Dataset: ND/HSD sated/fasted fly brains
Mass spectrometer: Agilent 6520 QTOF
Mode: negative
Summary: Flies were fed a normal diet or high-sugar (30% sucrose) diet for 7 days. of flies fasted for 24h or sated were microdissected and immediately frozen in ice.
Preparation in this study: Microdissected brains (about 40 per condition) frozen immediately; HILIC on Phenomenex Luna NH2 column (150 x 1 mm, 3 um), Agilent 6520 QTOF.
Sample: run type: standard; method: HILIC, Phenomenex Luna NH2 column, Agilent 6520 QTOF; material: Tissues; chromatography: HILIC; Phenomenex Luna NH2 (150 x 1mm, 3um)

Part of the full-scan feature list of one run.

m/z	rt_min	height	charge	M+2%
491.797	29.67	6.0e2	-	-
390.960	29.67	5.5e2	-	-
209.068	29.68	8.1e2	-	-
199.172	29.70	5.9e2	-	-
388.816	29.72	5.2e2	-	-
458.830	29.72	5.2e2	-	-
137.936	29.73	7.4e2	-	-
193.053	29.75	1.0e3	-	-
287.909	29.75	9.8e2	-	-
345.009	29.75	5.6e2	-	-
268.154	29.75	5.0e2	-	-
233.049	29.77	5.7e2	-	-
612.784	29.78	4.9e2	-	-
227.203	29.80	8.2e2	-	-
272.882	29.80	7.1e2	-	-
417.073	29.80	6.3e2	-	-
293.177	29.82	8.0e2	-	-
706.994	29.82	6.5e2	-	-
275.107	29.82	5.5e2	-	-
94.981	29.83	5.2e2	-	-
350.107	29.83	4.9e2	-	-
196.995	29.87	4.9e2	-	-
442.866	29.88	6.2e2	-	-
285.044	29.90	1.2e3	-	-
249.022	29.90	1.1e3	-	-
585.328	29.90	1.1e3	-	-
330.987	29.90	5.5e2	-	-
168.964	29.90	5.4e2	-	-
1031.969	29.90	4.7e2	-	-
253.020	29.92	1.2e3	-	-
59.015	29.92	9.4e2	-	-
432.834	29.92	6.0e2	-	-
209.934	29.93	9.6e2	-	-
235.183	29.93	8.9e2	-	-
114.927	29.93	6.9e2	-	-
491.802	29.93	5.4e2	-	-
289.910	29.95	6.8e2	-	-
413.829	29.95	5.9e2	-	-
233.043	29.95	5.0e2	-	-
270.931	29.97	5.8e2	-	-
199.170	29.97	5.7e2	-	-
354.855	29.98	1.0e3	-	-
150.938	29.98	8.0e2	-	-
312.988	29.98	7.9e2	-	-
969.000	29.98	5.8e2	-	-
426.077	29.98	4.7e2	-	-
365.889	30.00	5.3e2	-	-
192.901	30.02	1.1e3	-	-
371.869	30.03	1.0e3	-	-
353.859	30.03	9.0e2	-	-
150.934	30.03	8.3e2	-	-
323.018	30.03	5.9e2	-	-
284.269	30.03	4.8e2	-	-
247.041	30.05	1.2e3	-	-
372.866	30.05	1.1e3	-	-
413.823	30.08	8.7e2	-	-
272.881	30.08	7.1e2	-	-
205.159	30.10	6.1e2	-	-
550.770	30.10	6.0e2	-	-
492.799	30.12	5.1e2	-	-
457.831	30.13	5.9e2	-	-
275.105	30.13	4.7e2	-	-
256.236	30.18	6.7e2	-	-
1031.981	30.18	6.1e2	-	-
442.863	30.18	5.3e2	-	-
271.154	30.18	4.6e2	-	-
196.902	30.20	7.5e2	-	-
212.915	30.20	7.4e2	-	-
263.038	30.20	5.2e2	-	-
432.833	30.20	4.8e2	-	-
177.041	30.22	1.1e3	-	-
115.076	30.22	9.2e2	-	-
199.167	30.22	7.8e2	-	-
173.077	30.22	6.9e2	-	-
152.929	30.22	5.9e2	-	-
345.010	30.22	5.3e2	-	-
881.027	30.22	5.1e2	-	-
212.075	30.22	5.0e2	-	-
211.063	30.22	4.7e2	-	-
150.935	30.23	7.4e2	-	-
112.985	30.23	7.1e2	-	-
605.998	30.23	5.8e2	-	-
318.891	30.23	5.1e2	-	-
330.989	30.25	5.2e2	-	-
194.934	30.28	6.1e2	-	-
261.057	30.28	5.3e2	-	-
312.984	30.30	9.7e2	-	-
325.021	30.30	5.2e2	-	-
257.924	30.30	5.0e2	-	-
535.807	30.33	8.2e2	-	-
550.768	30.33	6.0e2	-	-
271.086	30.33	5.5e2	-	-
150.939	30.35	6.1e2	-	-
116.962	30.35	4.7e2	-	-
249.028	30.37	9.7e2	-	-
371.867	30.37	9.2e2	-	-
366.886	30.37	8.6e2	-	-
115.078	30.37	6.9e2	-	-
256.238	30.37	6.5e2	-	-
325.017	30.38	5.8e2	-	-
215.012	30.40	6.7e2	-	-
552.812	30.40	5.8e2	-	-
491.802	30.40	4.6e2	-	-
533.811	30.42	6.1e2	-	-
168.962	30.43	6.9e2	-	-
323.025	30.43	5.1e2	-	-
595.777	30.43	4.6e2	-	-
137.937	30.45	5.4e2	-	-
337.901	30.47	1.2e3	-	-
353.856	30.47	7.2e2	-	-
261.059	30.47	5.3e2	-	-
139.006	30.48	5.6e2	-	-
417.072	30.50	4.8e2	-	-
194.907	30.52	7.9e2	-	-
261.056	30.52	6.1e2	-	-
293.177	30.53	5.8e2	-	-
1017.983	30.53	5.6e2	-	-
414.866	30.55	1.1e3	-	-
390.814	30.55	4.9e2	-	-
114.926	30.55	4.6e2	-	-
330.993	30.57	6.2e2	-	-
209.936	30.57	6.0e2	-	-
473.846	30.58	7.9e2	-	-
209.932	30.58	6.4e2	-	-
275.105	30.58	5.2e2	-	-
227.200	30.60	5.8e2	-	-
413.824	30.60	5.1e2	-	-
141.016	30.60	4.6e2	-	-
476.844	30.63	9.5e2	-	-
199.170	30.63	6.2e2	-	-
325.022	30.63	5.6e2	-	-
339.029	30.65	5.0e2	-	-
235.182	30.68	1.0e3	-	-
177.042	30.68	1.0e3	-	-
431.834	30.68	5.0e2	-	-
263.045	30.70	4.9e2	-	-
261.060	30.70	4.7e2	-	-
612.787	30.70	4.6e2	-	-
287.911	30.72	1.1e3	-	-
356.994	30.72	5.9e2	-	-
330.987	30.72	4.7e2	-	-
212.916	30.73	6.5e2	-	-
293.176	30.73	5.6e2	-	-
550.773	30.73	4.6e2	-	-
311.900	30.75	8.6e2	-	-
312.898	30.75	8.4e2	-	-
311.903	30.77	7.0e2	-	-
257.925	30.78	5.5e2	-	-
209.071	30.80	7.2e2	-	-
552.819	30.80	6.3e2	-	-
552.807	30.83	5.5e2	-	-
476.839	30.85	1.0e3	-	-
353.859	30.85	6.5e2	-	-
338.895	30.87	9.8e2	-	-
173.075	30.88	6.9e2	-	-
457.831	30.88	5.7e2	-	-
117.001	30.90	5.1e2	-	-
115.077	30.92	6.8e2	-	-
334.141	30.92	4.5e2	-	-
196.903	30.93	1.0e3	-	-
312.988	30.95	7.8e2	-	-
209.934	30.95	7.5e2	-	-
194.936	30.95	6.8e2	-	-
431.836	30.95	5.1e2	-	-
294.891	30.97	1.0e3	-	-
536.807	30.97	6.6e2	-	-
256.237	30.98	6.7e2	-	-
137.936	30.98	5.5e2	-	-
195.032	30.98	5.4e2	-	-
284.268	30.98	5.0e2	-	-
413.827	30.98	5.0e2	-	-
268.901	30.98	5.0e2	-	-
442.866	30.98	4.7e2	-	-
312.902	31.00	1.1e3	-	-
233.042	31.00	6.4e2	-	-
325.022	31.00	6.3e2	-	-
457.831	31.00	5.5e2	-	-
432.832	31.00	5.3e2	-	-
112.985	31.00	5.1e2	-	-
215.011	31.00	4.9e2	-	-
171.138	31.02	1.1e3	-	-
139.007	31.02	7.4e2	-	-
174.059	31.02	6.9e2	-	-
535.814	31.02	5.9e2	-	-
794.007	31.02	5.3e2	-	-
129.093	31.02	4.9e2	-	-
281.251	31.03	6.9e2	-	-
212.912	31.03	6.8e2	-	-
414.873	31.05	1.0e3	-	-
1031.977	31.05	8.1e2	-	-
1017.988	31.05	5.8e2	-	-
289.909	31.05	5.4e2	-	-
330.992	31.07	5.3e2	-	-
338.896	31.08	9.7e2	-	-
417.077	31.10	8.2e2	-	-
395.868	31.12	1.1e3	-	-
353.857	31.12	6.3e2	-	-
227.202	31.12	6.0e2	-	-
585.327	31.12	5.6e2	-	-
195.036	31.12	5.6e2	-	-
